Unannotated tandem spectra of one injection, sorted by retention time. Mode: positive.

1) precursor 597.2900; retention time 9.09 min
1) 335.7914 : 12
2) 354.1621 : 18
3) 453.2259 : 5
4) 470.1012 : 18
5) 562.3257 : 19
6) 579.9834 : 100
7) 580.6172 : 13

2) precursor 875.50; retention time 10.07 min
1) 747.5820 : 26
2) 761.5541 : 100
3) 762.3007 : 11
4) 804.0577 : 11
5) 817.5074 : 16
6) 818.1986 : 38

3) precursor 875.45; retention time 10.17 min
1) 747.4510 : 23
2) 761.3684 : 100
3) 804.0370 : 10
4) 817.8438 : 54

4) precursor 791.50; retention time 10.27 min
1) 538.8478 : 13
2) 596.8203 : 12
3) 605.6775 : 37
4) 610.7026 : 18
5) 619.8174 : 47
6) 644.5596 : 25
7) 655.3564 : 52
8) 669.3210 : 48
9) 676.3750 : 15
10) 685.3904 : 49
11) 689.3441 : 49
12) 703.3855 : 100
13) 709.9132 : 12
14) 711.5988 : 75
15) 712.2317 : 48
16) 725.8341 : 93
17) 734.9120 : 35
18) 777.5646 : 14

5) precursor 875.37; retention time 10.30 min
1) 680.2070 : 6
2) 747.1616 : 21
3) 761.2540 : 100
4) 803.8148 : 5
5) 817.5730 : 52
6) 866.6263 : 5

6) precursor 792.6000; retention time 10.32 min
1) 568.6194 : 15
2) 583.6411 : 18
3) 596.4792 : 15
4) 604.9052 : 16
5) 619.2112 : 19
6) 620.0142 : 22
7) 645.1299 : 19
8) 655.6610 : 65
9) 669.5242 : 39
10) 670.1946 : 16
11) 676.4478 : 18
12) 685.5873 : 25
13) 689.6731 : 36
14) 703.6194 : 100
15) 710.4197 : 16
16) 712.0022 : 53
17) 726.1215 : 81
18) 735.4348 : 38

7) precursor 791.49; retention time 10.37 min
1) 436.7035 : 23
2) 598.4197 : 15
3) 605.6982 : 21
4) 619.6609 : 41
5) 644.6149 : 13
6) 662.0427 : 15
7) 674.9210 : 16
8) 685.4147 : 39
9) 689.0942 : 28
10) 702.9906 : 38
11) 703.6602 : 38
12) 709.2891 : 19
13) 711.9347 : 100
14) 725.9542 : 24
15) 727.0892 : 22
16) 732.9540 : 14
17) 735.1973 : 48
18) 760.0289 : 31

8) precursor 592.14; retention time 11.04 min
1) 212.9023 : 16
2) 213.9483 : 13
3) 266.9772 : 11
4) 294.9456 : 6
5) 350.9349 : 7
6) 352.1561 : 13
7) 359.8862 : 61
8) 360.8822 : 100
9) 378.9937 : 46
10) 379.8704 : 87
11) 506.9816 : 20
12) 507.8015 : 62
13) 573.8931 : 24

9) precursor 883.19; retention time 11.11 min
1) 589.0402 : 5
2) 607.0168 : 5
3) 635.0842 : 41
4) 637.0283 : 16
5) 645.1118 : 8
6) 663.0264 : 100
7) 681.1030 : 21
8) 688.1360 : 5
9) 706.0228 : 7
10) 855.1708 : 8
11) 865.0750 : 36

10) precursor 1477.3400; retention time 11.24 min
1) 919.2969 : 7
2) 947.3163 : 14
3) 964.3319 : 14
4) 993.6642 : 5
5) 1118.7847 : 9
6) 1232.9419 : 9
7) 1334.1455 : 32
8) 1344.3623 : 49
9) 1362.2886 : 100

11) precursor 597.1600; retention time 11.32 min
1) 382.1227 : 8
2) 437.0347 : 73
3) 527.0553 : 100

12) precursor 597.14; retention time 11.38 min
1) 382.1132 : 8
2) 437.0663 : 69
3) 527.0642 : 100

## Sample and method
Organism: Microcystis aeruginosa
MS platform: LCQ Classic
Project: Microcystis aeruginosa
